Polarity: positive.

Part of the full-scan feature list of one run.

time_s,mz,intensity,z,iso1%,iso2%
1046,712.662,2.5e1,-,-,-
1046,146.983,2.3e1,-,-,-
1046,770.852,2.0e1,-,-,-
1046,637.419,1.8e1,-,-,-
1046,637.840,1.6e1,-,-,-
1046,229.143,4.6e1,-,-,-
1046,698.218,4.6e1,-,-,-
1047,656.614,4.3e1,1,62,-
1047,574.524,4.3e1,-,-,-
1047,675.663,3.3e1,-,-,-
1047,613.541,2.8e1,-,-,-
1047,685.657,2.1e1,-,-,-
1047,627.558,3.3e1,-,-,-
1047,532.480,3.0e1,-,-,-
1047,731.729,2.2e1,-,-,-
1047,124.088,1.2e1,-,-,-
1048,548.510,5.0e1,-,-,-
1048,706.702,4.0e1,-,-,-
1048,696.638,2.8e1,-,-,-
1048,746.743,2.6e1,-,-,-
1048,554.439,1.4e1,-,-,-
1048,704.699,4.8e1,-,-,-
1048,524.520,4.7e1,-,-,-
1048,652.671,4.2e1,-,-,-
1048,587.521,2.9e1,-,-,-
1048,547.496,2.5e1,-,-,-
1048,764.522,1.5e1,-,-,-
1049,577.554,4.3e1,-,-,-
1049,615.558,3.9e1,-,-,-
1049,684.628,3.7e1,-,-,-
1049,455.310,3.7e1,-,-,-
1049,510.505,3.7e1,-,-,-
1049,539.535,3.6e1,-,-,-
1049,551.540,3.1e1,-,-,-
1049,629.571,3.0e1,-,-,-
1049,559.486,2.8e1,-,-,-
1049,683.627,2.2e1,-,-,-
1049,514.535,1.9e1,-,-,-
1049,534.493,3.9e1,-,-,-
1049,614.548,3.9e1,-,-,-
1049,498.904,3.4e1,-,-,-
1049,643.580,3.1e1,-,-,-
1049,641.569,3.0e1,-,-,-
1049,744.737,2.8e1,-,-,-
1049,634.873,2.7e1,-,-,-
1049,605.893,2.6e1,-,-,-
1049,537.919,2.1e1,-,-,-
1049,528.535,2.1e1,-,-,-
1049,197.977,1.8e1,-,-,-
1049,359.242,1.4e1,-,-,-
1049,391.282,1.0e1,-,-,-
1050,625.644,3.2e1,-,-,-
1050,571.494,2.9e1,-,-,-
1050,605.573,5.0e1,-,-,-
1050,716.702,4.0e1,-,-,-
1050,589.540,3.9e1,-,-,-
1050,631.593,3.7e1,-,-,-
1050,561.514,3.5e1,-,-,-
1050,182.190,3.0e1,-,-,-
1050,419.321,2.9e1,-,-,-
1050,626.553,2.7e1,-,-,-
1050,707.687,2.6e1,-,-,-
1050,542.568,2.2e1,-,-,-
1050,509.484,2.1e1,-,-,-
1051,579.571,4.4e1,-,-,-
1051,672.635,3.9e1,-,-,-
1051,702.862,3.0e1,-,-,-
1051,555.565,2.5e1,-,-,-
1051,657.619,2.2e1,-,-,-
1051,521.480,2.0e1,-,-,-
1051,717.693,1.9e1,-,-,-
1051,585.619,1.6e1,-,-,-
1051,690.669,4.9e1,-,-,-
1051,215.126,3.9e1,-,-,-
1051,627.568,3.7e1,-,-,-
1051,575.524,3.6e1,-,-,-
1051,572.520,3.1e1,-,-,-
1051,537.510,3.1e1,-,-,-
1051,714.685,2.8e1,-,-,-
1051,146.980,2.7e1,-,-,-
1051,726.689,2.4e1,-,-,-
1051,809.871,2.0e1,-,-,-
1051,511.506,1.7e1,-,-,-
1052,658.612,5.0e1,-,-,-
1052,614.568,4.6e1,-,-,-
1052,1022.664,4.4e1,-,-,-
1052,611.631,3.6e1,-,-,-
1052,628.581,3.6e1,-,-,-
1052,659.635,2.8e1,-,-,-
1052,186.147,2.4e1,-,-,-
1052,740.688,2.2e1,-,-,-
1052,112.089,2.1e1,-,-,-
1052,747.742,1.6e1,-,-,-
1052,124.088,1.5e1,-,-,-
1052,462.847,1.3e1,-,-,-
1052,601.522,4.8e1,-,-,-
1052,551.529,4.2e1,-,-,-
1052,700.667,3.6e1,-,-,-
1052,675.652,3.3e1,-,-,-
1052,667.671,3.1e1,-,-,-
1052,496.480,3.0e1,-,-,-
1052,625.653,2.8e1,-,-,-
1052,744.751,2.6e1,-,-,-
1052,665.495,1.7e1,-,-,-
1053,577.539,4.8e1,-,-,-
1053,603.561,4.4e1,-,-,-
1053,649.643,4.2e1,-,-,-
1053,229.142,4.1e1,-,-,-
1053,304.973,3.2e1,-,-,-
1053,539.525,3.2e1,-,-,-
1053,573.504,3.2e1,-,-,-
1053,598.624,3.0e1,-,-,-
1053,712.677,2.8e1,-,-,-
1053,544.490,2.4e1,-,-,-
1053,689.673,2.3e1,-,-,-
1053,699.635,1.6e1,-,-,-
1053,540.544,5.0e1,-,-,-
1053,720.719,4.1e1,-,-,-
1053,581.569,3.8e1,-,-,-
1053,510.502,3.5e1,-,-,-
1053,549.521,3.3e1,-,-,-
1053,112.087,2.5e1,-,-,-
1053,575.411,1.5e1,-,-,-
1053,470.462,1.2e1,-,-,-
1053,497.473,1.0e1,-,-,-
1054,574.532,4.9e1,-,-,-
1054,647.616,3.9e1,-,-,-
1054,182.191,3.9e1,-,-,-
1054,561.506,3.9e1,-,-,-
1054,526.535,3.7e1,1,51,-
1054,566.880,3.6e1,-,-,-
1054,522.501,2.8e1,-,-,-
1054,726.676,2.8e1,-,-,-
1054,629.574,2.7e1,-,-,-
1054,583.593,2.7e1,-,-,-
1054,498.502,2.4e1,-,-,-
1054,197.975,2.3e1,-,-,-
1054,533.485,2.1e1,-,-,-
1054,528.546,2.1e1,-,-,-
1054,595.590,4.8e1,-,-,-
1054,635.635,4.4e1,-,-,-
1054,587.529,3.3e1,-,-,-
1054,657.607,2.6e1,-,-,-
1054,532.488,2.6e1,-,-,-
1054,556.579,2.4e1,-,-,-
1054,529.444,2.0e1,-,-,-
1054,471.335,1.9e1,-,-,-
1055,666.683,4.2e1,-,-,-
1055,563.525,3.8e1,-,-,-
1055,534.505,3.6e1,-,-,-
1055,512.514,3.0e1,-,-,-
1055,535.492,2.7e1,-,-,-
1055,519.474,2.1e1,-,-,-
1055,704.685,4.2e1,-,-,-
1055,600.534,3.7e1,-,-,-
1055,215.124,3.0e1,-,-,-
1055,201.231,3.0e1,-,-,-
1055,547.487,2.0e1,-,-,-
1055,909.772,1.8e1,-,-,-
1055,724.672,1.7e1,-,-,-
1056,102.127,4.4e1,-,-,-
1056,644.612,4.1e1,-,-,-
1056,661.643,3.1e1,-,-,-
1056,823.533,2.7e1,-,-,-
1056,541.538,2.5e1,-,-,-
1056,511.503,1.5e1,-,-,-
1056,413.269,3.9e1,-,-,-
1056,186.150,3.6e1,-,-,-
1056,665.670,3.1e1,-,-,-
1057,617.566,3.4e1,-,-,-
1057,526.527,3.3e1,-,-,-
1057,365.892,1.3e1,-,-,-
1058,129.988,4.9e1,-,-,-
1058,938.775,4.4e1,-,-,-
1058,326.877,2.6e1,-,-,-
1058,800.796,1.3e1,-,-,-
1058,706.693,4.3e1,-,-,-
1058,1006.755,3.7e1,-,-,-
1058,614.555,3.5e1,-,-,-
1058,586.524,2.8e1,-,-,-
1058,641.583,2.5e1,-,-,-
1059,652.673,5.1e1,-,-,-
1059,467.103,4.5e1,-,-,-
1059,1006.738,4.1e1,-,-,-
1059,771.850,3.3e1,-,-,-
1059,1278.691,2.8e1,-,-,-
1059,611.636,2.8e1,-,-,-
1059,643.591,2.7e1,-,-,-
1059,781.182,1.8e1,-,-,-
1059,217.107,1.6e1,-,-,-
1059,1090.763,1.5e1,-,-,-
1059,1618.626,1.4e1,-,-,-
1059,1013.815,4.3e1,-,-,-
1059,1221.751,4.1e1,1,97,-
1059,597.609,3.1e1,-,-,-
1059,462.849,2.0e1,-,-,-
1059,525.520,1.7e1,-,-,-
1060,708.711,3.9e1,-,-,-
1060,530.839,3.3e1,-,-,-
1060,1045.753,2.8e1,-,-,-
1060,1181.755,2.2e1,-,-,-
1060,585.503,2.1e1,-,-,-
1060,1285.761,2.1e1,-,-,-
1060,541.553,2.0e1,-,-,-
1060,523.496,1.6e1,-,-,-
1060,1246.754,3.9e1,-,-,-
1060,1149.790,3.4e1,-,-,-
1060,1045.767,2.8e1,-,-,-
1060,1113.752,2.3e1,-,-,-
1060,744.724,2.3e1,-,-,-
1060,532.492,2.0e1,-,-,-
1060,102.092,1.8e1,-,-,-
1061,593.581,4.7e1,-,-,-
1061,626.582,4.0e1,-,-,-
1061,1314.744,3.9e1,-,-,-
1061,1210.714,3.9e1,-,-,-
1061,431.919,2.3e1,-,-,-
1061,722.414,1.6e1,-,-,-
1061,621.616,4.1e1,-,-,-
1061,413.269,3.8e1,-,-,-
1061,1142.728,3.6e1,-,-,-
1061,671.628,2.4e1,-,-,-
1061,839.826,2.4e1,-,-,-
1061,558.489,2.3e1,-,-,-
1061,771.866,1.7e1,-,-,-
1061,871.781,1.7e1,-,-,-
1061,447.907,1.6e1,-,-,-
1062,977.772,2.9e1,-,-,-
1062,605.569,4.8e1,3,128,-
1062,603.551,4.7e1,-,-,-
1062,688.667,4.7e1,-,-,-
1062,588.536,4.5e1,-,-,-
1062,686.633,4.3e1,-,-,-
1062,628.573,4.1e1,-,-,-
1062,651.649,3.3e1,-,-,-
1062,1382.722,3.3e1,-,-,-
1062,508.482,2.6e1,-,-,-
1063,577.543,3.6e1,-,-,-
1063,645.612,3.5e1,-,-,-
1063,520.484,2.4e1,-,-,-
1063,822.964,2.1e1,-,-,-
1063,886.744,1.8e1,-,-,-
1063,441.297,4.6e1,-,-,-
1063,672.637,4.4e1,-,-,-
1063,621.599,4.3e1,-,-,-
1063,586.534,3.1e1,-,-,-
1063,663.657,3.1e1,-,-,-
1063,1414.670,2.3e1,-,-,-
1063,1385.715,1.8e1,-,-,-
1063,499.898,1.7e1,-,-,-
1064,568.580,4.9e1,-,-,-
1064,1013.825,4.7e1,-,-,-
1064,637.634,4.6e1,-,-,-
1064,704.704,4.3e1,-,-,-
1064,938.774,4.2e1,-,-,-
1064,534.502,4.1e1,-,-,-
1064,215.127,2.7e1,-,-,-
1064,506.468,2.5e1,-,-,-
1064,864.764,1.7e1,-,-,-
1065,540.552,4.4e1,-,-,-
1065,670.629,4.2e1,-,-,-
1065,615.553,3.3e1,-,-,-
1065,705.831,2.5e1,-,-,-
1065,535.503,2.4e1,-,-,-
1065,712.659,2.2e1,-,-,-
1065,722.720,1.9e1,-,-,-
1065,538.534,4.8e1,1,55,-
1065,574.522,4.3e1,-,-,-
1065,603.558,3.8e1,-,-,-
1065,587.519,2.8e1,-,-,-
1065,823.531,2.8e1,-,-,-
1065,546.493,2.6e1,-,-,-
1065,338.340,2.3e1,-,-,-
1065,498.493,2.0e1,-,-,-
1065,796.777,2.0e1,-,-,-
1065,484.481,1.9e1,-,-,-
1065,544.487,1.8e1,-,-,-
1065,839.841,1.7e1,-,-,-
1065,469.337,1.7e1,-,-,-
1065,644.910,1.6e1,-,-,-
1065,421.339,1.6e1,-,-,-
1065,946.837,1.6e1,-,-,-
1066,540.544,4.8e1,-,-,-
1066,537.905,4.7e1,-,-,-
1066,809.861,4.2e1,-,-,-
1066,549.512,3.7e1,-,-,-
1066,229.142,3.6e1,-,-,-
1066,659.619,3.5e1,-,-,-
1066,589.547,3.5e1,-,-,-
1066,1223.708,2.6e1,-,-,-
1066,720.742,2.5e1,-,-,-
1066,547.504,2.3e1,-,-,-
1066,294.939,1.7e1,-,-,-
1066,722.405,1.5e1,-,-,-
1066,524.820,1.4e1,-,-,-
1066,609.606,4.3e1,-,-,-
1066,628.581,4.3e1,-,-,-
1066,565.537,3.9e1,-,-,-
1066,510.488,3.1e1,-,-,-
1066,613.536,3.0e1,-,-,-
1066,556.571,2.1e1,-,-,-
1066,555.552,2.0e1,-,-,-
1066,735.782,1.7e1,-,-,-
1066,1075.765,1.6e1,-,-,-
1067,591.558,4.8e1,-,-,-
1067,601.541,3.4e1,-,-,-
1067,684.634,3.4e1,-,-,-
1067,909.806,2.9e1,-,-,-
1067,675.661,2.7e1,-,-,-
1067,542.559,2.5e1,-,-,-
1067,545.477,2.3e1,-,-,-
1067,304.976,2.1e1,-,-,-
1067,197.979,2.1e1,-,-,-
1067,521.470,1.9e1,-,-,-
1067,579.562,4.7e1,-,-,-
1067,690.676,4.0e1,-,-,-
1067,215.124,2.8e1,-,-,-
1068,579.550,4.1e1,-,-,-
1068,647.618,3.5e1,-,-,-
1068,537.512,2.8e1,-,-,-
1068,557.472,2.1e1,-,-,-
1068,457.305,1.5e1,-,-,-
1068,698.650,3.9e1,-,-,-
1070,137.966,4.9e1,-,-,-
1070,201.976,2.8e1,-,-,-
1070,246.872,4.7e1,-,-,-
1070,215.891,2.8e1,-,-,-
1070,516.729,2.5e1,-,-,-
1070,403.811,2.2e1,-,-,-
1071,360.812,3.1e1,-,-,-
1071,158.006,2.8e1,-,-,-
1071,434.716,2.3e1,-,-,-
1071,229.862,1.5e1,-,-,-
1072,249.919,1.6e1,-,-,-
1073,286.891,3.8e1,-,-,-
1073,255.912,2.6e1,-,-,-
1073,125.964,2.6e1,-,-,-
1073,608.633,2.0e1,-,-,-
1073,458.730,3.8e1,-,-,-
1073,217.865,3.7e1,-,-,-
1073,412.741,3.6e1,-,-,-
1073,212.884,3.6e1,-,-,-
1073,397.743,3.6e1,-,-,-
1073,546.640,2.4e1,-,-,-
1073,325.824,2.3e1,-,-,-
1073,339.827,1.9e1,-,-,-
1074,174.959,3.9e1,-,-,-
1074,314.816,3.6e1,-,-,-
1074,429.736,3.2e1,-,-,-
1074,379.772,1.1e1,-,-,-
1074,131.932,4.6e1,-,-,-
1075,201.980,2.7e1,-,-,-
1075,131.969,2.4e1,-,-,-
1075,102.010,1.1e1,-,-,-
1075,167.983,1.0e1,-,-,-
1076,270.886,4.3e1,-,-,-
1076,246.861,3.4e1,-,-,-
1076,420.786,3.0e1,-,-,-
1076,408.791,2.9e1,-,-,-
1076,117.937,2.9e1,-,-,-
1076,155.985,2.7e1,-,-,-
1076,480.715,1.8e1,-,-,-
1076,127.970,1.7e1,-,-,-
1076,144.986,1.7e1,-,-,-
1076,375.799,1.7e1,-,-,-
1076,176.972,1.6e1,-,-,-
1076,321.896,1.5e1,-,-,-
1076,297.889,1.1e1,-,-,-
1076,149.954,4.9e1,-,-,-
1076,156.968,4.7e1,-,-,-
1076,304.892,4.4e1,-,-,-
1076,262.860,4.0e1,-,-,-
1076,126.961,3.4e1,-,-,-
1076,110.520,3.3e1,-,-,-
1076,494.804,2.4e1,-,-,-
1076,151.954,2.0e1,-,-,-
1076,113.013,9.7e0,-,-,-
1077,287.888,3.1e1,-,-,-
1077,109.023,1.4e1,-,-,-
1078,144.984,3.0e1,-,-,-
1078,148.972,1.0e1,-,-,-
1078,427.772,1.2e1,-,-,-
1078,130.011,1.0e1,-,-,-
1079,572.671,1.7e1,-,-,-
1079,263.858,1.5e1,-,-,-
1079,122.964,1.1e1,-,-,-
1079,322.351,1.1e1,-,-,-
1079,121.959,9.3e0,-,-,-
1079,455.769,2.7e1,-,-,-
1079,249.385,2.0e1,-,-,-
1079,187.957,1.8e1,-,-,-
1080,415.747,2.5e1,-,-,-
1080,137.987,1.8e1,-,-,-
1080,236.947,3.3e1,-,-,-
1080,235.948,1.9e1,-,-,-
1080,225.901,1.6e1,-,-,-
1080,134.475,1.4e1,-,-,-
1080,457.763,1.3e1,-,-,-
1080,475.762,1.1e1,-,-,-
1081,309.848,2.9e1,-,-,-
